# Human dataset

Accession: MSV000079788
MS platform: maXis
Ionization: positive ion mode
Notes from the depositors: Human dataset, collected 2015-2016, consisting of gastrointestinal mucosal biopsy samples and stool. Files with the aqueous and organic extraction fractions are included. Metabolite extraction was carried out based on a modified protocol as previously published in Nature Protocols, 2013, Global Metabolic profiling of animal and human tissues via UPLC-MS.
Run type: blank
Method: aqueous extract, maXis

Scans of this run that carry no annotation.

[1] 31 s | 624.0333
248.9780=13  267.9426=12
269.9361=11  289.9424=16
291.9373=11  331.9513=26
333.9498=11  351.9606=17
353.9557=11  393.9723=30
394.9695=10  413.9768=28
415.9717=24  455.9861=40
457.9815=13  475.9927=35
477.9873=54  540.0041=163
541.0071=20  558.0168=51
602.0235=12  622.0286=999
622.1349=13  624.0326=27

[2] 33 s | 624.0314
125.9922=13  290.9273=12
311.9488=11  331.9536=17
351.9611=17  353.9519=10
393.9709=40  413.9750=27
415.9718=23  455.9853=30
457.9836=11  475.9929=34
477.9883=68  540.0050=150
541.0126=20  558.0180=51
622.0291=999  624.0331=28

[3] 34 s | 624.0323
289.9432=16  331.9545=20
351.9578=17  393.9717=40
413.9766=23  415.9730=22
455.9873=34  457.9796=14
475.9928=33  477.9892=52
478.9878=12  540.0054=145
541.0065=17  558.0175=54
622.0294=999  624.0338=32

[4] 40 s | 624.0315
125.9913=23  269.9374=11
289.9449=17  311.9488=10
331.9535=20  333.9482=11
351.9596=15  393.9702=42
395.9634=12  413.9759=28
415.9722=22  455.9869=29
457.9820=12  475.9940=44
477.9872=60  540.0046=146
541.0074=23  558.0140=54
622.0286=999  624.0323=28

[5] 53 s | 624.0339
287.9484=11  289.9431=20
331.9531=23  351.9601=15
393.9712=31  413.9762=22
415.9715=22  455.9836=31
475.9952=39  477.9879=55
540.0056=138  541.0085=23
558.0142=52  622.0293=999
624.0334=29

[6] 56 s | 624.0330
269.9356=12  287.9456=10
289.9427=12  290.9271=14
329.9589=11  331.9537=24
333.9486=11  351.9591=15
353.9560=11  393.9686=44
413.9746=35  415.9719=24
455.9860=29  475.9931=36
477.9885=71  540.0057=160
541.0070=26  558.0167=53
622.0283=999  624.0333=28

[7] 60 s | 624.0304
125.9936=11  289.9442=12
290.9283=11  291.9390=11
331.9536=18  333.9482=10
351.9589=22  353.9556=15
373.9615=14  393.9716=39
413.9759=23  415.9706=23
455.9866=31  457.9858=14
475.9919=39  477.9882=70
540.0052=136  541.0090=20
558.0152=54  622.0286=999
624.0314=32

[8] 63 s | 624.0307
289.9407=12  291.9381=11
331.9521=17  351.9605=17
373.9624=11  393.9694=30
395.9654=11  413.9769=24
415.9711=27  455.9890=31
457.9843=13  475.9938=37
477.9887=52  478.9878=13
540.0048=136  541.0045=18
558.0147=49  622.0284=999
624.0304=29

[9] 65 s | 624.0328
289.9438=12  331.9533=21
333.9475=11  351.9586=11
393.9690=39  413.9752=30
415.9733=30  455.9863=32
457.9857=11  475.9920=33
477.9890=71  540.0053=157
541.0071=14  558.0151=56
622.0290=999  624.0302=30

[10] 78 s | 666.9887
205.1121=27  232.0479=23
245.9455=25  249.0444=23
252.9273=29  264.8691=25
267.7431=34  289.9209=25
309.2051=23  337.1972=31
350.8080=23  351.9780=26
390.4819=24  411.9767=27
415.9569=30  415.9843=49
455.9689=41  456.0228=40
476.8901=25  477.9836=76
478.0672=27  482.7070=23
483.8344=24  534.0203=24
540.0004=108  541.0324=27
558.0210=31  558.0666=24
578.0909=24  602.0197=41
622.0284=999  622.9059=25
623.0313=115  623.1476=27
624.0100=42  625.0389=44

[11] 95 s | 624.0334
274.9330=15  289.9437=19
290.9277=11  331.9535=27
333.9493=11  351.9587=16
393.9694=41  411.9817=11
413.9773=22  415.9717=32
455.9874=44  475.9930=42
477.9883=70  540.0049=152
541.0050=22  558.0157=62
622.0286=999  624.0343=29

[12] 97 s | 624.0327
289.9411=14  331.9557=19
351.9592=13  393.9695=35
413.9767=25  415.9715=16
455.9879=33  457.9824=14
475.9934=34  477.9879=55
540.0058=155  541.0059=21
558.0148=46  622.0295=999
624.0361=22

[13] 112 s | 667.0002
191.9586=25  289.9447=28
290.9338=29  292.9342=30
297.6891=29  305.9318=35
329.9547=25  351.9575=57
359.1671=32  381.3953=32
387.8195=34  393.9624=28
415.9644=26  475.9968=52
477.9739=89  486.9965=32
497.9980=31  500.1339=31
537.7661=41  540.0085=103
540.9606=28  558.0216=25
559.0239=28  577.0925=25
582.9713=26  599.1698=28
616.8091=26  622.0272=999
622.3952=29  622.6531=27
622.9309=30  623.0269=142
623.1271=44  624.0063=28
624.0394=63  626.3837=26

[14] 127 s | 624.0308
289.9421=19  290.9288=12
291.9367=13  329.9573=10
331.9542=19  333.9514=11
351.9607=12  353.9561=12
393.9709=37  395.9654=12
411.9798=11  413.9761=23
415.9744=28  455.9879=31
457.9838=13  475.9915=43
477.9881=69  540.0056=169
541.0071=18  558.0140=63
622.0285=999  624.0313=36

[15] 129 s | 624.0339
289.9419=15  331.9529=23
351.9593=15  352.9467=14
373.9632=12  393.9685=44
413.9772=26  415.9709=26
455.9871=29  475.9926=46
477.9886=58  478.9865=13
540.0056=139  541.0067=18
558.0141=56  622.0294=999
624.0305=27

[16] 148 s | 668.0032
93.9854=29  136.0675=41
136.9733=29  284.9503=29
312.8757=29  313.1957=34
313.2274=29  329.9728=38
337.1098=41  344.2198=37
353.9574=35  394.9807=35
414.9921=31  417.2060=32
418.3802=29  427.1797=29
469.3370=30  477.9839=46
511.5114=32  539.9893=129
539.9999=78  540.0596=64
541.0092=57  558.0207=39
561.0091=46  570.7640=34
578.7747=39  581.8345=60
593.7086=32  600.7669=33
605.0327=33  615.7729=43
622.0269=999  622.1309=61
623.0238=256  647.5790=32

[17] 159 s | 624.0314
289.9442=12  291.9391=14
309.9519=11  311.9464=12
329.9607=19  331.9532=19
351.9576=16  393.9700=43
413.9788=22  415.9711=24
455.9874=36  457.9824=21
475.9927=35  477.9880=72
540.0046=165  541.0076=20
558.0180=67  622.0293=999
624.0316=37

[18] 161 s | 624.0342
269.9374=11  287.9454=13
289.9411=13  290.9274=14
329.9583=17  331.9550=28
351.9606=22  353.9565=14
393.9699=42  395.9666=10
413.9767=25  415.9735=24
455.9869=30  457.9810=13
475.9935=54  477.9887=69
478.9891=11  540.0057=157
541.0054=26  558.0140=67
622.0290=999  624.0292=24

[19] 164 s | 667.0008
190.9767=39  210.0841=33
228.9939=59  271.2185=63
294.9861=47  338.8530=46
351.2366=33  352.7507=34
363.8082=37  373.9641=32
395.9770=44  411.9730=41
415.9631=34  416.0296=37
425.1527=40  426.9539=34
449.8342=42  455.9795=42
483.9791=44  487.2469=60
506.3100=45  528.8793=36
535.7769=33  539.8843=37
540.0139=126  558.0518=33
571.0824=34  592.9245=37
600.0171=37  603.9186=36
621.5677=37  621.7511=37
622.0296=999  622.1639=57
623.0267=282  624.0219=58

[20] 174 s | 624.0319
287.9500=11  289.9449=16
331.9548=25  351.9593=21
393.9695=33  413.9753=24
415.9715=24  455.9863=33
457.9843=12  475.9926=39
477.9889=57  540.0054=137
541.0076=18  558.0140=55
622.0295=999  624.0322=28

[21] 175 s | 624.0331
269.9379=12  289.9438=16
291.9379=15  311.9507=12
329.9608=11  331.9534=15
351.9617=23  353.9579=13
373.9641=11  393.9706=43
413.9755=29  415.9728=29
455.9854=32  457.9813=11
475.9934=47  477.9900=64
478.9842=12  540.0045=158
541.0073=24  558.0164=56
622.0292=999  624.0348=38

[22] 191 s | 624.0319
269.9378=12  289.9439=15
311.9481=10  331.9539=23
351.9610=17  353.9533=15
393.9705=44  395.9650=11
413.9772=30  415.9717=25
455.9892=28  457.9839=18
475.9930=34  477.9886=66
478.9850=11  540.0059=161
541.0098=17  558.0161=44
559.0124=12  622.0289=999
624.0325=27

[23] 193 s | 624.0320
267.9442=11  269.9369=13
287.9490=11  289.9443=16
291.9395=11  329.9564=12
331.9547=23  351.9619=16
353.9551=11  393.9703=45
413.9770=32  415.9713=26
455.9874=37  457.9822=13
475.9935=38  477.9885=67
540.0054=151  541.0057=26
558.0166=49  622.0289=999
624.0298=29

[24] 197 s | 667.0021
158.9716=73  206.9212=67
220.8559=71  228.9850=69
256.1369=64  268.9874=88
289.9484=69  291.0833=63
302.0920=75  314.2099=68
316.8475=68  326.0060=71
331.9420=67  344.9950=73
361.1782=65  376.9213=72
387.9139=94  389.8896=80
393.9614=127  416.3826=97
424.9398=67  439.4648=86
470.5095=82  477.9855=107
494.0231=75  532.2540=64
540.0056=143  549.4408=75
558.0071=71  559.0339=73
583.4904=64  586.7263=65
601.9910=73  622.0282=999
623.0248=283  649.3360=79

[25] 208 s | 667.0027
97.0256=57  127.0090=49
136.0675=52  152.0560=66
211.1428=49  212.8938=49
266.0936=48  289.9308=46
331.9655=60  351.9597=45
355.0017=45  391.9803=55
400.8452=49  413.6733=57
422.0354=54  429.1583=46
447.1906=59  477.9841=139
481.4026=52  484.7885=47
495.9998=51  503.9691=50
509.5041=60  513.1674=65
538.2505=61  540.0092=48
554.9617=53  557.9834=59
558.0297=130  563.0121=48
564.8152=45  611.0323=57
622.0271=999  623.0329=170
623.7452=48  630.6049=74

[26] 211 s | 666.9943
152.0571=110  160.2096=67
194.9890=60  342.0403=61
356.8845=68  369.0517=56
373.7136=58  376.7786=80
382.8761=63  383.1407=57
385.1783=57  393.9564=58
397.1145=61  403.8357=62
416.0217=66  423.0080=63
429.3891=60  444.9615=75
446.2077=55  457.9781=68
458.9783=66  477.9759=104
489.2411=55  493.8994=69
511.1388=58  518.7935=64
540.0043=134  541.0090=56
542.0343=62  558.0099=68
591.0435=69  596.9295=55
607.7596=56  607.8674=76
622.0275=999  623.0273=206

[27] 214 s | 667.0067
135.0307=58  158.0681=62
255.9269=48  269.9401=61
292.9855=49  318.9278=51
319.1834=54  329.9586=54
337.1830=55  338.9812=51
339.2203=53  344.9359=57
352.9430=50  359.2352=51
365.1137=49  415.9648=52
450.9902=57  453.5054=64
471.2556=50  475.9818=61
478.0006=88  478.7589=48
489.2762=49  507.7961=49
518.0240=59  540.0015=150
548.2112=61  583.0773=50
596.1040=48  618.9540=62
621.4142=51  622.0263=999
622.1042=76  622.8521=50
623.0404=165  649.9742=64

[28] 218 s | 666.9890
212.9810=43  250.0559=50
320.1928=63  337.1881=44
339.2485=45  341.2313=49
344.8621=43  359.1599=57
383.3586=54  389.8071=58
393.9664=71  413.9727=43
427.1472=43  439.1773=44
440.7479=48  457.1277=63
496.8282=59  500.1878=51
503.8845=44  519.9985=45
522.1266=52  532.9421=46
540.0211=152  541.0105=51
544.1420=52  556.2785=44
557.9890=92  563.7011=60
573.1509=46  580.0240=57
606.0359=47  622.0334=999
622.1876=64  622.2273=44
623.0422=132  630.1560=62

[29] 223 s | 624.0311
125.9920=11  289.9421=15
290.9269=13  291.9387=11
311.9469=12  331.9540=22
351.9612=19  353.9557=15
393.9724=32  395.9675=12
413.9771=34  415.9711=26
455.9866=33  475.9917=43
477.9878=75  540.0067=164
541.0084=29  558.0153=55
622.0291=999  624.0336=34

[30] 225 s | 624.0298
274.9302=11  289.9438=15
309.9525=10  311.9462=13
331.9551=29  351.9603=22
393.9712=50  395.9637=13
413.9753=31  415.9718=28
455.9872=41  457.9828=17
475.9911=48  477.9891=71
478.9918=11  540.0046=188
541.0079=27  558.0147=60
622.0287=999  622.1543=13
624.0345=31

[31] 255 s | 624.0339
287.9480=13  331.9537=24
333.9483=14  351.9590=16
353.9533=13  393.9704=49
413.9775=28  415.9745=22
455.9875=39  475.9925=25
477.9877=63  540.0054=149
541.0085=25  558.0167=59
622.0288=999  624.0314=36

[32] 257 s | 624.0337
125.9936=10  269.9381=14
287.9492=12  289.9432=21
291.9409=12  331.9533=31
349.9659=12  351.9593=19
353.9541=12  373.9656=10
393.9701=53  413.9770=28
415.9714=34  455.9891=43
475.9956=54  477.9885=66
540.0065=166  541.0068=21
558.0162=56  559.0250=11
622.0286=999  624.0341=35

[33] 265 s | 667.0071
135.0308=82  152.0218=110
235.1075=82  237.9812=89
268.9874=89  332.7847=70
336.1729=85  340.2268=93
341.2395=76  354.7960=77
365.3798=70  393.9656=95
460.9906=86  462.4129=76
473.1953=75  490.8430=83
499.2282=80  503.1041=70
504.1657=72  537.2092=77
539.9124=79  540.0066=131
550.2286=80  557.9999=83
560.0544=101  563.0596=83
569.9861=69  573.1510=72
599.1317=73  602.0057=76
622.0262=999  623.0344=183
624.0115=95  626.4044=77
627.1210=73  659.0212=76

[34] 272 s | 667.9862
97.0256=105  102.0546=127
119.0919=87  176.0486=102
204.9387=115  232.0755=86
233.9689=81  254.9326=84
283.7975=91  291.9352=94
295.0238=94  331.9584=104
337.2013=86  344.8547=96
351.9635=166  384.8311=92
393.9678=81  397.9811=84
422.7627=87  428.8867=82
431.1249=84  433.9940=84
463.1783=99  477.9809=82
491.0146=104  500.5836=91
503.2154=87  518.0151=86
540.0233=112  571.0542=91
575.1656=97  583.0151=105
611.0129=92  622.0255=999
622.1678=102  623.0246=330

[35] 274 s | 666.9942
128.0057=88  130.0649=70
303.1986=68  303.9467=88
313.9669=87  315.1302=74
350.1870=88  369.0669=81
374.9519=68  377.0101=82
378.3931=69  396.0879=82
411.2271=92  428.0226=91
428.2941=80  437.9867=70
442.0563=76  442.1817=80
445.7879=84  456.4947=81
460.9009=96  464.0727=69
467.4574=70  471.8038=68
475.0693=80  476.0020=73
503.7952=80  540.0090=188
583.9658=77  587.2271=68
593.8447=69  602.0328=69
622.0247=999  623.0271=150
624.0412=77  663.9852=68

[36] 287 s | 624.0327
269.9358=13  274.9331=13
287.9473=11  289.9437=15
291.9363=11  331.9522=28
351.9597=12  373.9642=13
393.9705=39  413.9754=21
415.9722=25  455.9856=30
475.9930=43  477.9886=72
540.0032=157  541.0095=33
558.0150=52  622.0283=999
624.0338=31

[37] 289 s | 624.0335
125.9909=10  289.9438=12
292.9211=11  331.9532=30
333.9515=14  351.9630=13
353.9529=14  393.9711=32
413.9765=20  415.9723=23
455.9875=31  457.9831=14
475.9912=34  477.9898=70
540.0064=162  541.0096=27
558.0155=65  622.0295=999
624.0324=36

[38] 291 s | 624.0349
125.9901=13  269.9370=20
274.9343=12  287.9475=10
289.9455=19  292.9285=11
331.9540=35  351.9595=19
352.9452=10  393.9717=50
413.9755=33  415.9717=26
455.9869=50  457.9871=13
475.9928=50  477.9875=76
540.0057=185  541.0087=27
558.0165=58  559.0154=14
622.0286=999  624.0339=29

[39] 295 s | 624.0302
269.9352=15  287.9464=11
289.9433=18  291.9396=12
331.9539=21  333.9498=11
351.9583=18  353.9575=19
373.9639=11  393.9713=51
395.9628=14  413.9734=32
415.9740=26  455.9863=27
457.9839=11  475.9942=43
477.9884=59  478.9840=12
540.0055=167  541.0057=22
558.0145=54  622.0295=999
624.0349=33

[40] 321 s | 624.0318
247.9368=11  269.9380=13
287.9483=13  289.9437=22
331.9552=23  351.9612=20
373.9617=13  393.9697=47
395.9680=10  413.9725=32
415.9726=32  455.9857=38
457.9827=14  475.9929=46
477.9886=71  540.0044=184
541.0094=15  558.0170=59
622.0293=999  624.0328=36
